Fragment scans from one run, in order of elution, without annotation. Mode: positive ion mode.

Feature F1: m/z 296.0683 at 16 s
104.109 999
236.999 872
132.080 825
212.856 634
148.006 571
130.052 539
191.982 444
221.999 428
162.958 412
169.997 412
180.003 412
267.055 412
170.060 397
147.116 380
169.099 380
136.050 365
148.064 365
170.029 333
197.105 333
259.980 317
261.943 301
185.967 285
239.117 254
112.899 238

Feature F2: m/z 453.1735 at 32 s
322.079 999
132.103 720
212.058 342
258.058 297
137.047 270
304.070 268
86.096 244
130.052 156
276.073 149
286.058 131
240.050 123
194.044 106
136.062 104
290.869 82
308.096 80
166.054 78
277.099 72
323.086 70
337.825 70
113.029 68
102.046 63
245.026 63
85.028 61
84.040 59
270.105 57
277.080 57
177.033 55
322.023 55

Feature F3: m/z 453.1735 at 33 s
322.077 999
132.103 989
276.075 384
194.050 366
304.067 335
212.057 306
130.050 257
86.095 244
137.048 210
133.109 179
174.041 171
240.053 169
258.066 166
84.046 164
259.067 132
132.079 125
322.006 119
323.078 112
168.088 109
152.070 101
136.064 96
286.063 96
130.022 93
227.998 93
360.029 93
222.042 88
422.327 88
164.012 86

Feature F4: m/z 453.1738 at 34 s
322.081 999
132.103 480
194.046 334
137.047 200
304.065 160
276.074 159
286.058 150
130.049 123
323.084 104
212.058 92
86.095 90
258.065 67
133.056 66
138.054 66
156.031 66
240.050 60
195.046 59
133.109 58
113.035 42

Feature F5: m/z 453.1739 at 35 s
322.077 999
132.103 993
304.069 361
258.063 310
194.050 270
212.057 258
276.077 193
323.076 188
286.065 153
240.050 149
130.051 135
86.099 133
137.047 119
133.110 97
198.043 88
273.744 83
120.076 76
132.074 73
222.033 71
213.058 68
216.047 68
223.046 62
241.023 62
102.063 60
222.054 58
215.013 52
235.133 52
244.042 52

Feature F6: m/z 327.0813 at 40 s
327.078 999
170.996 128
295.053 121
258.069 114
206.072 108
211.072 108
250.032 108
130.026 104
150.051 104
323.085 101
126.023 98
267.031 94
303.299 94
166.093 91
212.108 91
195.124 87
214.012 87
219.037 87
237.019 87
241.056 87
263.974 87
198.051 84
209.061 84
261.026 84
148.060 81
270.077 81
283.050 81
151.054 77

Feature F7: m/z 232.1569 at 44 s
208.978 999
162.970 924
180.981 666
113.961 569
173.082 516
76.040 354
127.041 322
136.922 322
134.973 279
186.990 269
116.966 258
136.961 258
117.978 236
85.027 226
100.966 226
209.983 204
180.952 172
186.087 172
190.966 150
144.956 140
211.259 118

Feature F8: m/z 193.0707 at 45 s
170.065 999
193.070 705
136.063 553
146.940 191
119.035 186
84.961 162
99.043 162
162.975 157
168.935 142
170.970 142
161.025 127
165.016 122
132.905 118
176.034 118
88.023 113
138.151 108
174.989 103
164.987 88
144.095 54

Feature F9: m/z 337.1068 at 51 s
337.106 999
319.288 266
268.017 161
84.043 140
272.028 131
136.079 118
285.212 118
325.120 118
221.040 109
335.289 109
137.046 105
171.029 100
96.086 92
97.031 87
273.073 87
232.953 83
258.907 83
311.019 70
335.181 57
311.068 48

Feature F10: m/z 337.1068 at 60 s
337.110 999
197.819 140
316.783 125
262.987 121
149.062 101
166.090 98
315.989 98
184.201 94
244.974 94
245.993 94
207.017 90
260.942 90
218.929 86
165.065 78
158.068 74
273.004 74
334.148 74
219.929 70
291.962 66
296.017 62
241.076 55

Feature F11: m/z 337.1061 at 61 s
337.106 999
210.054 170
255.993 145
136.061 132
145.008 128
120.051 119
213.033 119
84.047 115
216.942 115
134.971 106
312.974 106
166.085 102
288.976 102
318.074 102
296.036 98
237.876 94
328.947 94
120.083 89
129.101 89
203.978 89
318.106 89
188.898 85
319.290 85
190.998 81
195.066 81
183.077 77
199.063 68
319.976 51

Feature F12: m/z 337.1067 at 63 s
337.107 999
120.081 127
268.047 97
318.948 87
194.961 84
226.083 84
235.051 84
199.086 80
166.096 77
289.008 77
170.022 74
295.003 70
244.857 67
254.863 60
331.925 60
224.160 54
333.261 47
333.936 44

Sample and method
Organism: Mus musculus
Mass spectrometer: Bruker impact HD (Q-TOF)
Preparation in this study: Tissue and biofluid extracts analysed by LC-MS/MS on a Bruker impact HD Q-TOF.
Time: embryonic day 17.5
Treatment: saline (vehicle control)
Material: fetal brain
Dataset: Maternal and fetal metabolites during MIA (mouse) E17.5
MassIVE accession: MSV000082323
